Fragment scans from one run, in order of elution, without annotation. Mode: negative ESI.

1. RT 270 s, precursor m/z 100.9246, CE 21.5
strong (>30%): 100.9246
weak (<5%): 83.9294

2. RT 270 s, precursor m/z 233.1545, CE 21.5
strong (>30%): 233.1543
weak (<5%): 188.9428 83.0486 74.0595 66.8834

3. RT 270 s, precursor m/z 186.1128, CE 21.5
strong (>30%): 186.1126 125.0958
medium (5-30%): 158.8920
weak (<5%): 142.8974 59.0120 169.0857

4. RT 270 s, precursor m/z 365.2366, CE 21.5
strong (>30%): 365.2368
weak (<5%): 61.9601 356.8641 214.2421 249.1464

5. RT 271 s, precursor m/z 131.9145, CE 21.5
strong (>30%): 115.9194
medium (5-30%): 99.9244 100.9322

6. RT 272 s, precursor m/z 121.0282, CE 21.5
strong (>30%): 121.0282
medium (5-30%): 70.3703
weak (<5%): 102.7896 50.4782 95.5495 94.6793

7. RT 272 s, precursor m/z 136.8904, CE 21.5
strong (>30%): 136.8905
medium (5-30%): 93.0332
weak (<5%): 93.0442 65.9000 117.0783

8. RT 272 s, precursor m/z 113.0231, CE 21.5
strong (>30%): 68.9943

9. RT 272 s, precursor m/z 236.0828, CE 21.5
strong (>30%): 178.0396 176.0243 103.9187 91.9298
medium (5-30%): 190.9285 236.0839 87.9239

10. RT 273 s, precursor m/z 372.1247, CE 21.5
strong (>30%): 327.1263 99.9243 144.9224 115.9191
medium (5-30%): 200.8583 100.9321 212.9096 199.8500 135.8686

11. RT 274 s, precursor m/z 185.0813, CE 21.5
strong (>30%): 141.0910 185.0808 156.8935 140.8988
medium (5-30%): 125.0960 97.0641 99.9244 123.0802

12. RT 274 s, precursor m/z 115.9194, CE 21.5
strong (>30%): 115.9194
medium (5-30%): 99.9243
weak (<5%): 69.9902

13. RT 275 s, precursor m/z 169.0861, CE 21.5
strong (>30%): 125.0959 169.0860
medium (5-30%): 71.0001 125.0600 71.0488 97.0643
weak (<5%): 126.0994

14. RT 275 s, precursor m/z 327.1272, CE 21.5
strong (>30%): 327.1271
medium (5-30%): 116.9274 70.0478
weak (<5%): 75.0071 70.0522 83.0486 99.9245 283.1368 100.9323 217.9308 297.0364 91.9265

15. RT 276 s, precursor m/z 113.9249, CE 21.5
strong (>30%): 113.9249
medium (5-30%): 68.9942 69.9976 97.9299
weak (<5%): 82.0333

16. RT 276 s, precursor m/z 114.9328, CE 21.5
strong (>30%): 114.9328 99.9244
medium (5-30%): 97.9300 68.9943

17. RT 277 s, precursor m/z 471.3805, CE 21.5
strong (>30%): 102.0547 70.5236 70.5193
medium (5-30%): 99.1782 69.6227 240.5163 124.8855 66.2943

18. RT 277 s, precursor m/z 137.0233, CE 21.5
strong (>30%): 137.0232 93.0331

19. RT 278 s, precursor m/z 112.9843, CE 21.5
strong (>30%): 68.9943
medium (5-30%): 112.9842

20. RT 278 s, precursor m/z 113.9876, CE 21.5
strong (>30%): 69.9972 68.9943 97.9298
medium (5-30%): 113.9877
weak (<5%): 81.8858

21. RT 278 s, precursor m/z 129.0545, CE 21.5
strong (>30%): 99.9242 85.0281 84.9835 101.0227 84.9371 129.0539
medium (5-30%): 52.9867 52.9782

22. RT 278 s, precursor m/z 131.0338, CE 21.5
strong (>30%): 113.9249 99.9243
medium (5-30%): 87.0436 131.0342 85.0646 98.9376 113.0229
weak (<5%): 116.0509 67.0794 110.9015

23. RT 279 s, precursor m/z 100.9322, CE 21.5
strong (>30%): 100.9322 99.9244
medium (5-30%): 100.9247
weak (<5%): 100.9668 100.9012

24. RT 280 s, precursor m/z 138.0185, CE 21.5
strong (>30%): 138.0184
medium (5-30%): 108.0201
weak (<5%): 111.0724

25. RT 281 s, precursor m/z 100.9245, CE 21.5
strong (>30%): 100.9246
medium (5-30%): 69.9102
weak (<5%): 69.9145

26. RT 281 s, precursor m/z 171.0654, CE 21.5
strong (>30%): 127.0750 171.0648
medium (5-30%): 59.0126

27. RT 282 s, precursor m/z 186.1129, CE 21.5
strong (>30%): 186.1126 125.0957
medium (5-30%): 158.8920 142.8967 99.9241 142.0941
weak (<5%): 115.9191 162.9318 67.0200

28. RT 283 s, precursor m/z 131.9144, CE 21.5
strong (>30%): 115.9194
medium (5-30%): 99.9244 100.9321

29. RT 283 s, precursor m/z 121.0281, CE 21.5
strong (>30%): 121.0282
weak (<5%): 100.9244

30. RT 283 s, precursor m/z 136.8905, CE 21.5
strong (>30%): 136.8905
medium (5-30%): 93.0331
weak (<5%): 74.0603 122.0479 72.9586 65.0816 85.1161

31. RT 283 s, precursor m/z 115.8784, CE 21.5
strong (>30%): 99.9244

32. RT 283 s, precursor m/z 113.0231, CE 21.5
strong (>30%): 68.9943

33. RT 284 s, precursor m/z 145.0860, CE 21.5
strong (>30%): 115.9194 100.9322
medium (5-30%): 116.9195 99.9243
weak (<5%): 101.9324 116.9272

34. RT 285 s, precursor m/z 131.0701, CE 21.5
strong (>30%): 113.9249 99.9244
medium (5-30%): 87.0437 131.0702 85.0642
weak (<5%): 98.9376

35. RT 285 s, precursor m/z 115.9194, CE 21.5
strong (>30%): 115.9194
medium (5-30%): 99.9243
weak (<5%): 69.9884 69.9926

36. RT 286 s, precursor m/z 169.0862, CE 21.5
strong (>30%): 125.0959 169.0862
medium (5-30%): 71.0004 70.9962 125.0597
weak (<5%): 97.0642 71.0490

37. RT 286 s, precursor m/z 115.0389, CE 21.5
strong (>30%): 99.9244
medium (5-30%): 97.9299
weak (<5%): 68.9942

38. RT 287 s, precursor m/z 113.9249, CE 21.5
strong (>30%): 113.9249
medium (5-30%): 68.9942 69.9976 97.9299
weak (<5%): 88.9657 82.9248

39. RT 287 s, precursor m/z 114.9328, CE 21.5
strong (>30%): 114.9328 99.9243
medium (5-30%): 97.9298 68.9942

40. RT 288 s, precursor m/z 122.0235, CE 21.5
strong (>30%): 122.0232 94.0283
medium (5-30%): 85.0831

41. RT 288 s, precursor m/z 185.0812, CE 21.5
strong (>30%): 141.0909 185.0810 156.8940 140.8988
medium (5-30%): 125.0960 99.9243 123.0795 91.9548 148.9780

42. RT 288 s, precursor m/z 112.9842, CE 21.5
strong (>30%): 68.9942
medium (5-30%): 112.9842

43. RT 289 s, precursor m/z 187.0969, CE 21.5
strong (>30%): 187.0969 125.0959
medium (5-30%): 70.8907 159.8928 158.8924 113.9249 143.8976
weak (<5%): 142.8967 99.9246 115.9198 126.0998 169.0861 100.9324 143.1054 73.9938 154.9473 98.9374

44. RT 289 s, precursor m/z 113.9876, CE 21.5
strong (>30%): 68.9942 97.9299 69.9976
medium (5-30%): 113.9878

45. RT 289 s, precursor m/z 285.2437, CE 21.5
strong (>30%): 285.2435
medium (5-30%): 70.9993

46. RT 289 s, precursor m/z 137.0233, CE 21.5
strong (>30%): 137.0231 93.0330

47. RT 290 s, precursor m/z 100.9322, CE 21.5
strong (>30%): 100.9322
medium (5-30%): 99.9243 100.9247
weak (<5%): 100.9668

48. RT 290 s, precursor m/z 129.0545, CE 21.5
strong (>30%): 99.9244 85.0279 129.0545 101.0225 84.9371
medium (5-30%): 84.9834 72.8794

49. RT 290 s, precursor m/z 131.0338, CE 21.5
strong (>30%): 113.9249 99.9243
medium (5-30%): 87.0436 131.0335
weak (<5%): 85.0646 121.8697 109.9736 105.8854

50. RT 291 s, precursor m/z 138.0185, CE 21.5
strong (>30%): 138.0184 70.0855
medium (5-30%): 108.0200 70.0897
weak (<5%): 117.1108

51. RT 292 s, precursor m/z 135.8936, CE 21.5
strong (>30%): 135.8935
medium (5-30%): 71.1732 71.1774 99.9242 71.1806 58.3810 93.0337 67.7809 53.2889

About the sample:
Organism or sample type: Solanum lycopersicum
Acquired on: Thermo Q Exactive Plus Orbitrap
Preparation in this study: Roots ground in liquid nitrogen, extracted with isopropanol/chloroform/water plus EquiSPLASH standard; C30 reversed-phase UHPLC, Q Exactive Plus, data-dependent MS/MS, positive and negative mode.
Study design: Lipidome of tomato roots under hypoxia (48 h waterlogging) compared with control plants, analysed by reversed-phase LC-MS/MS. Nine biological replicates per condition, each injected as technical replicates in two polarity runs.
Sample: material: roots; strain: Moneymaker; extract: isopropanol/chloroform/methanol lipid extraction; method: C30 reversed phase, negative mode; treatment: hypoxia (48 h waterlogging)
Title: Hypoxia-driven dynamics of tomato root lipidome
